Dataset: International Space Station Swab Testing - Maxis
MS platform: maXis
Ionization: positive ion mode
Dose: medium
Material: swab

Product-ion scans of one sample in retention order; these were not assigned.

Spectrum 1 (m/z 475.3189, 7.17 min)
 ProductMz   Relative
=====================
   89.0619          2
  133.0891          4
  472.3091          5
  472.8117          4
  473.3568        100
  475.3175         42

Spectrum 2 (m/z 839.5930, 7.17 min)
 ProductMz   Relative
=====================
  839.5930        100

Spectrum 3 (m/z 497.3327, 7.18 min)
 ProductMz   Relative
=====================
   85.1041          2
   89.0619          5
  133.0889          8
  144.0811          1
  177.1166          3
  233.0771          1
  251.0838          1
  333.1970          1
  415.1948          1
  433.2035          2
  494.3217          8
  494.8235          7
  495.3276          3
  497.3307        100

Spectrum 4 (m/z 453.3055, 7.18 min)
 ProductMz   Relative
=====================
   89.0625         11
  102.0703          2
  133.0883         12
  177.1140          4
  189.0490          3
  233.0755          2
  251.0579          2
  275.1186          2
  277.1016          3
  428.7833          2
  450.2953         22
  450.7968         15
  451.2967          4
  453.3036        100

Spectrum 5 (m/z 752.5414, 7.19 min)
 ProductMz   Relative
=====================
  751.5373        100
  752.5409         40

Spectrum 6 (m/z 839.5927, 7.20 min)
 ProductMz   Relative
=====================
  839.5920        100

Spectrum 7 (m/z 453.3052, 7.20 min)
 ProductMz   Relative
=====================
   89.0619          8
  102.0696          3
  133.0882         13
  177.1157          4
  207.0580          3
  233.0756          3
  251.0845          2
  277.0988          2
  428.2823          2
  450.2949         25
  450.7978         21
  451.2984          6
  451.8004          2
  453.3036        100

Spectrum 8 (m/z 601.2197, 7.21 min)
 ProductMz   Relative
=====================
   89.0618          3
  133.0882          4
  177.1155          1
  233.0838         19
  234.0865          2
  261.1148          1
  381.1031         21
  382.1069          4
  409.1353          1
  421.1332          1
  479.1790         18
  480.1831          5
  481.1866          1
  601.2196        100

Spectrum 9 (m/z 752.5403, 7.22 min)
 ProductMz   Relative
=====================
  751.5371        100
  752.5406         40

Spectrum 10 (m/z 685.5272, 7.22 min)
 ProductMz   Relative
=====================
   71.0883          5
   85.1041         14
   87.0456          5
   89.0621         53
   99.1195          7
  113.1356          7
  117.0933          9
  127.1512          5
  133.0886        100
  134.0918          6
  177.1159         43
  221.1422          9
  315.2985          6
  683.4491         41

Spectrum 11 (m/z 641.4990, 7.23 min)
 ProductMz   Relative
=====================
   71.0877          6
   85.1037         15
   89.0620         57
   99.1187          4
  111.1194          4
  113.1352          6
  117.0936          4
  133.0886        100
  134.0923          4
  149.0627          5
  163.0786          6
  177.1153         42
  221.1430          7
  639.4232         44

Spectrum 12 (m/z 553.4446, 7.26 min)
 ProductMz   Relative
=====================
   71.0880         10
   85.1036         11
   89.0621         69
   90.0657          4
  113.1350          5
  117.0931          4
  127.1508          3
  133.0884        100
  134.0905          6
  177.1157         37
  178.1189          5
  183.2153          4
  371.2354          4
  551.3690         44

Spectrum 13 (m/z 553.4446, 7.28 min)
 ProductMz   Relative
=====================
   71.0880          9
   85.1038         21
   87.0465          4
   89.0623         74
   90.0660          4
  111.1184          4
  113.1353          6
  117.0934          4
  133.0887        100
  134.0918          8
  177.1158         35
  221.1425          6
  371.2367          5
  551.3686         26

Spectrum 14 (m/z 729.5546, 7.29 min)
 ProductMz   Relative
=====================
   85.1035         10
   87.0469          9
   89.0620         47
   99.1201          6
  117.0943          9
  127.1511          6
  131.0739          7
  133.0889        100
  134.0922          6
  177.1159         47
  183.2139          6
  221.1426         11
  385.1859          7
  727.4785          8

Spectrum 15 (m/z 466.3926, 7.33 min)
 ProductMz   Relative
=====================
   71.0882         19
   85.1036         28
   89.0619        100
   90.0653          4
   97.1040          4
   99.1202          4
  111.1201          4
  117.0923          4
  133.0887         66
  177.1160         26
  195.1273          6
  239.1544          7
  283.1793         12
  463.3221          6

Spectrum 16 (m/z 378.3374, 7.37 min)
 ProductMz   Relative
=====================
   71.0879         26
   72.0926          5
   83.0859          3
   85.1037         20
   89.0623        100
   90.0669          5
   99.1209          5
  113.1339          4
  133.0891         55
  150.0660          3
  151.0999         12
  177.1160         13
  195.1261         31
  355.2255          3

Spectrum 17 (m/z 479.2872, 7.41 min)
 ProductMz   Relative
=====================
   89.0615          4
  133.0884          5
  137.0022         47
  147.0240          4
  191.0139         16
  193.0659          6
  200.9982         11
  219.0090        100
  220.0131          8
  237.0204          9
  275.0726          6
  293.0849          7
  349.1486          6
  477.3282          5

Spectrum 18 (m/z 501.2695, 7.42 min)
 ProductMz   Relative
=====================
  215.0491         21
  343.1357          5
  345.1505          4
  371.1290         17
  389.1403          4
  399.1983         10
  401.2141          8
  415.1961          4
  427.1943         11
  443.3452          5
  445.2068         28
  446.2086          5
  499.3750         10
  501.2692        100

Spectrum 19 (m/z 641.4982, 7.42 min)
 ProductMz   Relative
=====================
   89.0611         10
  133.0884         11
  177.1152          6
  325.2051        100
  326.2099         21
  327.2103          4
  337.1114         77
  338.1150         17
  339.1172          3

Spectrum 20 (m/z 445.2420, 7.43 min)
 ProductMz   Relative
=====================
  179.0714          6
  259.0386          5
  315.1032          7
  333.1144          4
  389.1776          9
  443.3436        100
  445.2417         19

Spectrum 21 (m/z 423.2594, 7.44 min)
 ProductMz   Relative
=====================
  134.9866         15
  152.9975         28
  162.9820         33
  180.9928        100
  181.9960          5
  199.0037          9
  237.0565          5

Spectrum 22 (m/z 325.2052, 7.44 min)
 ProductMz   Relative
=====================
   97.0657          4
  105.0371          4
  105.0725          4
  109.1058          7
  160.9965          5
  163.0332          6
  169.1043          6
  186.2255          7
  233.0728          4
  251.0813          6
  269.1353          9
  270.1478          4
  325.2055        100

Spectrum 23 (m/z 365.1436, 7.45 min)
 ProductMz   Relative
=====================
   89.0258          3
   98.9782          2
  134.9866         41
  152.9969         69
  154.0027          5
  162.9824         52
  171.0079          4
  180.9928        100
  181.9951          5
  199.0040          8
  207.0548          2
  228.9874          2
  362.7361          5
  365.1418         36

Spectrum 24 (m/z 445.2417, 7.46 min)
 ProductMz   Relative
=====================
  159.0205          5
  177.0319          4
  179.0711         29
  259.0391         26
  287.1074          7
  315.1030         30
  316.1063          4
  333.1138         18
  343.1712          9
  371.1671          6
  389.1777         36
  390.1807          7
  443.3435        100
  445.2414         75

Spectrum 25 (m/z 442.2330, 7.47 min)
 ProductMz   Relative
=====================
  159.0211         10
  177.0318         14
  179.0711         70
  180.9927         11
  231.0435         10
  259.0392         68
  277.0503          8
  287.1080         20
  315.1032         79
  333.1141         48
  343.1711         24
  371.1669         17
  389.1779        100
  390.1819          7

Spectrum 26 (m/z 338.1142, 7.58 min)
 ProductMz   Relative
=====================
   81.0705         12
   83.0886         16
  105.0354         13
  105.0698         15
  109.1026         20
  121.1053         15
  298.2811         38
  338.1138        100

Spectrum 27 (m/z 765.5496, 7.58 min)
 ProductMz   Relative
=====================
  337.1100          3
  445.2407          4
  446.2469          1
  447.2417          1
  448.2497          1
  449.2570          1
  451.2754         16
  452.2794          4
  647.4268          1
  763.5321          1
  765.5486        100

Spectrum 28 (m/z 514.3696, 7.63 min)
 ProductMz   Relative
=====================
  117.0919         37
  175.1346         51
  255.1611         26
  313.2016         42
  331.2162         51
  371.2492         31
  389.2570         84
  429.2049         31
  447.3076         47
  487.3357         28
  505.3445         71
  511.3394        100
  511.8494         78
  512.3463         65

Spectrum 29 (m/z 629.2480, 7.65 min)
 ProductMz   Relative
=====================
   89.0609          2
  133.0879          6
  177.1154          2
  261.1137         31
  262.1197          4
  287.0959          1
  337.1043          2
  409.1326         23
  410.1351          5
  427.3640          1
  428.3662          2
  507.2092          8
  508.2133          4
  629.2475        100

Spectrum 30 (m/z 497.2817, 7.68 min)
 ProductMz   Relative
=====================
   89.0623          2
  133.0882          3
  151.0408          2
  293.1395          2
  295.1570          2
  367.1424          4
  367.2159          2
  385.1540          2
  395.2123          5
  423.2118          1
  441.2186         16
  442.2214          5
  495.3487          2
  497.2808        100

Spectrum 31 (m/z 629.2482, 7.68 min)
 ProductMz   Relative
=====================
   89.0615          1
  133.0873          3
  163.0778          1
  177.1143          1
  189.0199          2
  261.1144         30
  262.1165          4
  287.0928          2
  409.1336         25
  410.1373          6
  411.1390          2
  507.2110         10
  508.2153          2
  629.2474        100

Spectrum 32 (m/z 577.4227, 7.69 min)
 ProductMz   Relative
=====================
  261.1138          4
  337.1116          8
  365.1423          4
  397.3532         68
  398.3568         21
  399.3612          3
  415.3631          3
  416.3674          2
  575.4235        100
  577.4266          8

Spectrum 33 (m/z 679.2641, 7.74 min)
 ProductMz   Relative
=====================
  337.1098         44
  338.1149         10
  365.1424        100
  366.1444         22
  367.1467          3
  631.3992          2
  677.4937         44

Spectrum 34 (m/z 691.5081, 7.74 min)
 ProductMz   Relative
=====================
  184.0762          7
  189.1132          1
  191.0705          1
  337.1078          3
  365.1427          3
  379.2495          1
  395.3756          1
  631.4396          2
  632.4193          1
  633.4065          1
  688.4397          1
  689.4224          1
  689.4749          2
  691.5089        100

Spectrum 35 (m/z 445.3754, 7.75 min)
 ProductMz   Relative
=====================
  159.1200          2
  443.3420        100

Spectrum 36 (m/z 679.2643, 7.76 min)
 ProductMz   Relative
=====================
  337.1096         49
  338.1145         10
  365.1418        100
  366.1461         18
  367.1509          4
  677.4946         27

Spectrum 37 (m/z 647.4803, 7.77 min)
 ProductMz   Relative
=====================
  337.1107         98
  338.1137          7
  645.4098          4
  647.4805        100

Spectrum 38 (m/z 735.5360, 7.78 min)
 ProductMz   Relative
=====================
  145.1028          1
  233.0788          1
  337.1118          3
  365.1419          2
  418.2455          1
  497.2784          2
  547.3889          1
  615.4391          2
  617.4379          1
  732.4938          2
  733.4624          3
  733.4973          4
  733.9697          1
  735.5363        100

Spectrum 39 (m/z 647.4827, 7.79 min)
 ProductMz   Relative
=====================
  337.1105        100
  338.1143          7
  645.4345          2
  647.4833         93

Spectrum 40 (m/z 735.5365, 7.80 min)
 ProductMz   Relative
=====================
  133.1077          2
  149.0648          1
  211.1002          1
  337.1059          4
  365.1439          2
  451.2704          3
  452.2815          2
  495.2602          2
  496.8489          1
  615.4275          2
  732.5007          4
  733.4768          5
  735.5369        100

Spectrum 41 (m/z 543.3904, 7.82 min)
 ProductMz   Relative
=====================
  117.0933         68
  125.0987         30
  175.1361         57
  233.0794         33
  233.1798         29
  245.1404         29
  255.1592         26
  337.1088        100
  371.2462         30
  389.2567         40
  447.3030         39
  487.3356         29
  541.3762         77
  543.3943         43

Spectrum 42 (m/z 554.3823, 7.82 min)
 ProductMz   Relative
=====================
   73.0330          1
   89.0611          1
  133.0892          2
  175.1353          2
  177.1164          2
  198.1245          1
  235.1319          1
  267.1694          1
  389.2594          1
  551.3668          2
  551.6405          1
  551.8677          1
  552.3746          1
  554.3807        100

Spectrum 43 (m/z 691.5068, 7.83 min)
 ProductMz   Relative
=====================
  142.0892         10
  154.0889         18
  172.1009          4
  337.1088          3
  451.2743         17
  452.2772          5
  480.4192          3
  492.4121          5
  510.4250          8
  511.4282          5
  512.4421          4
  688.4783          3
  689.4402          5
  691.5092        100

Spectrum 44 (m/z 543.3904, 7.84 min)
 ProductMz   Relative
=====================
  117.0929        100
  175.1365         44
  227.1316         27
  233.1779         19
  267.1293         18
  313.2005         21
  329.1969         16
  337.1100         47
  389.2593         38
  429.2994         16
  447.3039         45
  505.3436         26
  506.3395         14
  541.3804         30

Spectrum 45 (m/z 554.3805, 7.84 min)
 ProductMz   Relative
=====================
   73.0299          1
  133.0867          1
  177.1147          1
  327.2047          1
  389.2597          1
  551.3704          2
  551.8718          1
  552.3725          1
  554.3809        100

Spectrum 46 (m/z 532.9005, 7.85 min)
 ProductMz   Relative
=====================
   59.0514          8
   87.0439         10
   99.0821         24
  101.0609          9
  108.0877          9
  115.0790         22
  117.0921         43
  157.1236          9
  175.1358         25
  233.1204          9
  235.1341         10
  337.1100          9
  530.3811         22
  531.3925        100

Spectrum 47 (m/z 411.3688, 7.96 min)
 ProductMz   Relative
=====================
   93.0709          6
  121.1008          8
  149.1319          7
  157.1033          5
  161.1345          6
  177.1698          6
  181.1049          6
  183.1184          5
  185.1336          6
  199.1529          5
  211.1544          8
  393.3539          8
  411.3696        100

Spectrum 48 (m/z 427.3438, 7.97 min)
 ProductMz   Relative
=====================
   93.0720          2
  105.0733          3
  123.0820          2
  133.1018          2
  159.1207          2
  179.0765          2
  225.0761          4
  273.2239          3
  325.2561          2
  381.3175          6
  382.3235          5
  411.3646          3
  427.3445        100

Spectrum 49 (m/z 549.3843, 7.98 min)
 ProductMz   Relative
=====================
  105.0724          1
  135.0920          1
  177.0962          1
  235.1345          1
  337.1079         11
  338.1120          2
  381.1942          1
  421.2280          1
  447.2999          1
  546.3551          2
  546.4164          4
  547.3030          1
  547.3681          6
  549.3856        100

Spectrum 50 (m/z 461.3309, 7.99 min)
 ProductMz   Relative
=====================
  135.0815          2
  145.1038          3
  153.0935          4
  223.0656          2
  225.1433          2
  293.1408          7
  299.0655          5
  379.3471          3
  422.3549          6
  425.3510          3
  458.3573         15
  459.3035          3
  459.3651          3
  461.3317        100

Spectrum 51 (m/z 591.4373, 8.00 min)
 ProductMz   Relative
=====================
   81.0725          2
  411.3682        100
  412.3716         33
  413.3725          5
  429.3817          4
  589.4388         76
  591.4449          7

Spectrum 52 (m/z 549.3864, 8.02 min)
 ProductMz   Relative
=====================
  115.0747          1
  155.0723          2
  201.1156          2
  233.0880          1
  239.1300          1
  337.1096         14
  545.4052          1
  546.4149         31
  546.8551          1
  547.3293          3
  547.3741         10
  547.4135         11
  549.3852        100

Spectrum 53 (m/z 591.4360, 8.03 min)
 ProductMz   Relative
=====================
  393.3570          3
  411.3684        100
  412.3733         32
  413.3772          6
  429.3799          4
  589.4379         70

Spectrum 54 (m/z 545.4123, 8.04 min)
 ProductMz   Relative
=====================
   97.0662          1
  115.0771          1
  233.0822          1
  311.1841          1
  337.1090          6
  338.1144          1
  445.2803          1
  543.3303          1
  543.3901          1
  545.4117        100

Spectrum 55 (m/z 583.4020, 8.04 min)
 ProductMz   Relative
=====================
  117.0921          1
  133.0878          1
  337.1055          2
  365.1453          2
  395.2186          1
  429.2946          1
  463.2092          1
  558.0263          2
  580.3889          1
  580.8981          1
  581.2999          1
  581.3623          1
  581.4062          1
  583.4016        100

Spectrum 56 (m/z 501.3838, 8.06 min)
 ProductMz   Relative
=====================
  387.1577          1
  442.2228          1
  498.2831          4
  499.2888          1
  501.3835        100

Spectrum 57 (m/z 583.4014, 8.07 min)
 ProductMz   Relative
=====================
  117.0922          1
  163.0777          1
  175.1347          1
  313.2097          1
  337.1104          1
  365.1406          1
  463.2135          1
  558.0276          1
  563.3806          1
  580.3928          1
  581.3004          1
  581.3631          1
  581.4119          1
  583.4022        100

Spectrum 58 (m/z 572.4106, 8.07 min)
 ProductMz   Relative
=====================
  117.0923        100
  175.1337         54
  233.1779         22
  261.1145         26
  313.2048         34
  331.2123         28
  337.1089         68
  365.1433         28
  389.2566         48
  447.2975         65
  505.3405         28
  563.3887         38
  569.4093         40
  570.4181         20

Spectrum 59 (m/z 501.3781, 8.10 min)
 ProductMz   Relative
=====================
  135.0821          2
  223.0235          2
  400.1037          1
  442.2211          2
  443.2287          1
  483.3573          2
  498.2788          5
  499.2656          1
  499.3765          3
  501.3829        100

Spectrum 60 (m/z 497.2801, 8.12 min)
 ProductMz   Relative
=====================
  139.0763          4
  269.1365          3
  270.1444          4
  329.0891          4
  337.1115          3
  385.1541         21
  386.1610          3
  439.2020          4
  441.2173         50
  442.2193         16
  457.3412          4
  495.2610          5
  495.3323          3
  497.2809        100
